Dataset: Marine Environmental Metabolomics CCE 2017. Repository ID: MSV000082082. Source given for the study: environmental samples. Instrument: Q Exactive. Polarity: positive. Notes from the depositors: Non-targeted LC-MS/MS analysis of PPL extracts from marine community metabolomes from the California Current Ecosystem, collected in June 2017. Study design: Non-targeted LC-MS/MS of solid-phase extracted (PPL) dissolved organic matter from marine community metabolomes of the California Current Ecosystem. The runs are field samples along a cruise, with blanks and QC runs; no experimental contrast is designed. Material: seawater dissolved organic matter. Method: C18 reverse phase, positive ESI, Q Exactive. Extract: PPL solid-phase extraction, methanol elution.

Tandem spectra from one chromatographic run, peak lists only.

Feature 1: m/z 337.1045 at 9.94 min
  337.1051 : 999
  217.1226 : 163
  119.0855 : 147
  157.1016 : 135
  171.1165 : 135
  107.0856 : 129
  199.1120 : 122
  231.1383 : 116
  245.1172 : 116
  95.0856 : 112
  105.0699 : 112
  175.1120 : 111
  185.1325 : 111
  109.1013 : 110
  161.0964 : 109
  259.1337 : 108
  259.1687 : 107
  93.0700 : 107
  121.1015 : 104
  149.0960 : 104
  245.1537 : 102
  81.0701 : 99

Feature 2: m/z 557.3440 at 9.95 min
  557.3475 : 999
  343.1508 : 358
  269.1132 : 271
  184.0737 : 148
  296.0999 : 83
  104.1071 : 73
  268.1064 : 49
  329.1368 : 36
  328.1285 : 35
  283.1312 : 31
  185.0772 : 26
  237.0886 : 16
  119.0860 : 16
  521.2499 : 15
  343.1909 : 14
  81.0704 : 14
  161.0968 : 14
  86.0970 : 14
  121.1014 : 14
  121.0652 : 13
  299.2239 : 13
  95.0495 : 13

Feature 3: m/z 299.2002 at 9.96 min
  299.1998 : 999
  119.0857 : 871
  171.1170 : 863
  95.0493 : 831
  159.0808 : 771
  149.0963 : 698
  157.1015 : 688
  131.0859 : 558
  107.0857 : 534
  143.0859 : 533
  147.1170 : 530
  189.1278 : 519
  133.1015 : 511
  121.1013 : 503
  105.0700 : 471
  197.1330 : 457
  145.1014 : 429
  81.0702 : 400
  169.1014 : 384
  95.0857 : 376
  281.1898 : 363
  225.1283 : 349

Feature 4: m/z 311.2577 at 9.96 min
  311.2578 : 999
  81.0702 : 299
  95.0857 : 267
  83.0858 : 262
  121.1013 : 213
  97.1014 : 196
  135.1170 : 181
  93.0700 : 154
  109.1013 : 128
  107.0858 : 118
  79.0546 : 83
  149.1328 : 75
  123.1171 : 73
  111.1170 : 59
  97.0651 : 56
  237.2219 : 44
  111.0807 : 43
  219.2118 : 42
  137.1324 : 36
  125.0965 : 31
  139.1118 : 31
  243.1389 : 29

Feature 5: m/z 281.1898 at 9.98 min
  281.1897 : 999
  119.0857 : 598
  171.1170 : 502
  143.0857 : 447
  105.0701 : 364
  157.1015 : 345
  197.1329 : 343
  81.0701 : 338
  133.1017 : 333
  161.0964 : 286
  95.0857 : 273
  175.1121 : 264
  159.0807 : 250
  145.1013 : 249
  169.1015 : 245
  156.0936 : 243
  207.1171 : 241
  121.1015 : 239
  189.1280 : 233
  107.0855 : 232
  147.1168 : 229
  109.1013 : 222

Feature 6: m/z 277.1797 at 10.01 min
  165.0549 : 999
  147.0443 : 813
  221.1177 : 447
  203.1070 : 232
  137.0600 : 106
  89.0599 : 88
  277.1795 : 82
  259.1695 : 67
  81.0702 : 50
  245.1543 : 44
  109.1013 : 37
  199.1483 : 36
  217.1230 : 36
  95.0856 : 35
  133.1012 : 34
  119.0855 : 34
  151.0967 : 34
  175.1120 : 31

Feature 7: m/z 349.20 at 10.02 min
  349.1993 : 999
  317.1748 : 327
  81.0702 : 300
  133.1015 : 286
  107.0857 : 283
  271.1696 : 272
  119.0857 : 271
  95.0858 : 270
  157.1012 : 259
  197.1322 : 247
  257.1537 : 245
  145.1013 : 236
  243.1383 : 233
  105.0701 : 232
  331.1908 : 229
  159.1166 : 223
  183.1170 : 223
  131.0857 : 219
  171.1172 : 215
  173.1326 : 200
  93.0700 : 199
  79.0546 : 199

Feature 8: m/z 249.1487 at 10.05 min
  85.0286 : 999
  249.1486 : 277
  127.0391 : 245
  163.1120 : 98
  93.0700 : 76
  107.0493 : 73
  79.0546 : 64
  107.0856 : 57
  119.0857 : 42
  105.0700 : 39
  189.1278 : 39
  217.1233 : 38
  166.0627 : 36
  91.0544 : 36
  133.1011 : 35
  149.0962 : 33
  95.0492 : 33
  145.1016 : 31
  121.1013 : 30

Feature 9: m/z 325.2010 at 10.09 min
  209.1175 : 999
  237.1124 : 901
  269.1383 : 188
  153.0549 : 81
  293.1750 : 72
  191.1069 : 55
  181.0497 : 52
  111.0442 : 45
  325.2032 : 39

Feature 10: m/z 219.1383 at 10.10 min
  219.1386 : 999
  99.0442 : 773
  121.1014 : 293
  159.1171 : 268
  145.1015 : 247
  135.1171 : 199
  131.0858 : 169
  93.0700 : 145
  201.1278 : 144
  135.0805 : 142
  107.0856 : 139
  81.0702 : 120
  173.1329 : 114
  159.0806 : 111
  79.0545 : 110
  95.0858 : 110
  105.0701 : 93
  187.1123 : 88
  119.0857 : 74
  173.0963 : 70
  149.1328 : 70
  125.0600 : 68

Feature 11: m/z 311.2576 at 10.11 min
  311.2577 : 999
  95.0857 : 294
  81.0701 : 288
  83.0857 : 258
  121.1014 : 225
  135.1171 : 172
  97.1014 : 171
  93.0700 : 147
  107.0857 : 123
  109.1013 : 108
  123.1170 : 94
  149.1327 : 82
  237.2213 : 82
  219.2116 : 66
  79.0544 : 58
  97.0650 : 54
  111.1168 : 51
  137.1325 : 44
  111.0809 : 41
  119.0858 : 35
  139.1119 : 33
  85.1013 : 32

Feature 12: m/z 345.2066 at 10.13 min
  345.2060 : 999
  313.1799 : 376
  285.1851 : 302
  119.0860 : 238
  285.1489 : 229
  105.0701 : 201
  93.0699 : 197
  327.1959 : 192
  267.1747 : 189
  271.1699 : 189
  211.1124 : 179
  107.0856 : 171
  81.0700 : 170
  225.1279 : 169
  121.1014 : 162
  253.1591 : 162
  95.0858 : 156
  171.1174 : 156
  183.1175 : 155
  157.1015 : 151
  159.1173 : 146
  169.1014 : 142

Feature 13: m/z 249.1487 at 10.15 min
  85.0286 : 999
  127.0391 : 420
  249.1486 : 161
  107.0492 : 120
  166.0627 : 61
  149.0600 : 46
  149.0963 : 39
  107.0856 : 35
  163.1119 : 31
  165.1276 : 30

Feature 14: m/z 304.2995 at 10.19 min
  304.2997 : 999
  91.0544 : 399
  212.2376 : 229

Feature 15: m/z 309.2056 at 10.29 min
  221.1176 : 999
  115.0392 : 905
  85.0286 : 850
  175.1121 : 302
  253.1438 : 181
  165.0912 : 167
  193.1227 : 165
  291.1956 : 150
  161.0964 : 134
  309.2057 : 134
  203.1071 : 131
  87.0441 : 108
  133.1014 : 106
  133.0651 : 95
  165.0551 : 95
  107.0857 : 78
  147.1164 : 70
  119.0860 : 69
  109.1015 : 62
  81.0702 : 59
  83.0857 : 56
  291.1381 : 55

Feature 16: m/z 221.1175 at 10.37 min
  161.0964 : 999
  221.1176 : 708
  165.0549 : 687
  179.1069 : 536
  203.1069 : 242
  175.1121 : 233
  137.0599 : 118
  133.1014 : 54
  193.1224 : 43
  147.1169 : 37
  161.1322 : 33
  105.0698 : 33
  147.0808 : 31

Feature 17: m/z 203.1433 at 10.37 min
  203.1434 : 999
  185.1328 : 307
  170.1093 : 127
  157.1015 : 61
  119.0857 : 29
  161.1328 : 25
  161.0964 : 16
  159.1171 : 12
  143.0858 : 11
  156.0935 : 9

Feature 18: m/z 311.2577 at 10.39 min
  311.2576 : 999
  83.0857 : 502
  97.1013 : 443
  111.1169 : 140
  81.0701 : 109
  121.1013 : 97
  95.0856 : 96
  135.1169 : 90
  85.1014 : 72
  93.0700 : 68
  107.0856 : 61
  97.0649 : 56
  109.1013 : 44
  149.1328 : 41
  79.0545 : 38
  111.0805 : 36
  125.0963 : 29
  125.1326 : 24
  139.1118 : 23
  123.1170 : 23
  163.1483 : 21
  219.2112 : 21

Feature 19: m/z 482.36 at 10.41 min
  104.1071 : 999
  482.3608 : 184
  184.0735 : 128
  86.0965 : 97
  124.9999 : 59

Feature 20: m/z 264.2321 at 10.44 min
  264.2318 : 999
  205.1949 : 240
  149.1328 : 218
  109.1012 : 213
  95.0855 : 178
  123.1168 : 141
  81.0702 : 132
  140.1068 : 82
  135.1166 : 79
  137.1325 : 57
  121.1007 : 35
  107.0855 : 28
  128.1067 : 27
  163.1495 : 19
  93.0697 : 17
  119.0854 : 17
  154.1224 : 17
  98.0961 : 16
  227.8760 : 15

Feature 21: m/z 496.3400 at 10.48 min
  355.3212 : 999
  184.0735 : 408
  104.1071 : 289
  85.1015 : 97
  324.3266 : 62
  86.0967 : 58
  105.0700 : 46
  81.0700 : 42
  95.0857 : 42
  109.1014 : 37
  478.3300 : 36
  107.0858 : 33
  271.1534 : 33
  496.3403 : 32

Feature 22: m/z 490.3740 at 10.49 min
  104.1071 : 999
  490.3741 : 985
  132.1020 : 194
  86.0965 : 33

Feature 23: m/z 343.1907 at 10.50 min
  311.1638 : 999
  129.0547 : 816
  241.1225 : 764
  163.0756 : 415
  343.1887 : 356
  105.0337 : 245
  101.0597 : 165
  81.0701 : 160
  283.1692 : 154
  93.0698 : 118
  131.0857 : 106
  231.1377 : 106
  95.0856 : 106
  215.1069 : 105
  91.0543 : 104
  107.0857 : 104
  269.1541 : 100
  145.1013 : 99
  105.0698 : 94
  119.0856 : 93
  265.1584 : 92
  195.1169 : 87

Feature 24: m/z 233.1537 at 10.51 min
  233.1540 : 999
  109.0286 : 519
  173.1327 : 181
  159.1166 : 175
  145.1015 : 128
  131.0858 : 92
  201.1271 : 77
  119.0857 : 73
  173.0956 : 72
  177.0910 : 71
  187.1478 : 68
  95.0858 : 68
  217.1591 : 63
  107.0856 : 62
  79.0544 : 61
  215.1797 : 41
  157.1022 : 40
  121.1009 : 38
  121.0651 : 37
  109.1011 : 36
  183.1171 : 36
  159.0810 : 35

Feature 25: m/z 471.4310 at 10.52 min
  471.4310 : 999
  114.0915 : 517
  131.1180 : 454
  403.3683 : 215
  81.0701 : 95
  95.0857 : 57
  335.3058 : 56
  143.1178 : 56
  199.1806 : 55
  109.1012 : 54
  84.0809 : 40
  121.1013 : 37
  107.0853 : 32
  123.1169 : 31
  149.1325 : 31
  135.1169 : 30
  93.0699 : 28
  318.2790 : 27
  137.1325 : 25
  133.1014 : 23
  197.1646 : 21
  112.0759 : 20

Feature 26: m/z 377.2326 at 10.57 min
  243.1749 : 999
  93.0701 : 728
  377.2347 : 598
  225.1640 : 567
  81.0700 : 560
  79.0545 : 507
  345.2062 : 483
  107.0857 : 441
  145.1011 : 440
  109.1012 : 438
  147.1169 : 429
  271.1693 : 409
  285.1845 : 407
  133.1014 : 398
  135.1166 : 387
  119.0857 : 380
  131.0855 : 372
  161.0966 : 365
  267.1745 : 364
  105.0702 : 349
  95.0855 : 344
  135.0806 : 341

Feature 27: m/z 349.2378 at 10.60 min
  349.2360 : 999
  133.1015 : 364
  131.0856 : 363
  105.0701 : 341
  107.0857 : 332
  81.0702 : 298
  145.1014 : 280
  95.0856 : 249
  93.0699 : 243
  119.0857 : 237
  171.1170 : 226
  191.1067 : 216
  91.0542 : 214
  109.1015 : 193
  143.0857 : 191
  149.0964 : 187
  197.1328 : 187
  129.0700 : 186
  117.0699 : 186
  135.0804 : 181
  313.2161 : 175
  157.1013 : 174

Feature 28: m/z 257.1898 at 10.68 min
  173.1326 : 999
  131.0856 : 524
  257.1900 : 510
  135.1169 : 448
  145.1013 : 356
  133.1013 : 334
  161.1326 : 269
  215.1797 : 258
  123.0805 : 233
  105.0700 : 204
  95.0856 : 179
  201.1275 : 171
  171.1169 : 165
  159.1170 : 153
  107.0856 : 141
  187.1482 : 124
  119.0856 : 114
  125.0962 : 106
  157.1013 : 91
  121.1013 : 89
  162.1404 : 86
  229.1953 : 83

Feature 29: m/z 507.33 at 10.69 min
  195.0031 : 999
  507.3312 : 414
  313.2733 : 284
  95.0856 : 52
  176.9925 : 42
  85.1013 : 37
  81.0701 : 32

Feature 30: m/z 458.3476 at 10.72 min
  315.1803 : 999
  89.0598 : 906
  121.0649 : 782
  133.0861 : 679
  165.0913 : 595
  441.3213 : 276
  209.1171 : 254
  291.2316 : 220
  85.1013 : 217
  177.1125 : 151
  147.0806 : 151
  93.0700 : 132
  247.2063 : 91
  227.1281 : 76
  447.3483 : 46
  163.1119 : 46
  109.1012 : 44
  149.0967 : 44
  81.0702 : 43
  107.0860 : 38
  222.0400 : 37
  87.0442 : 36
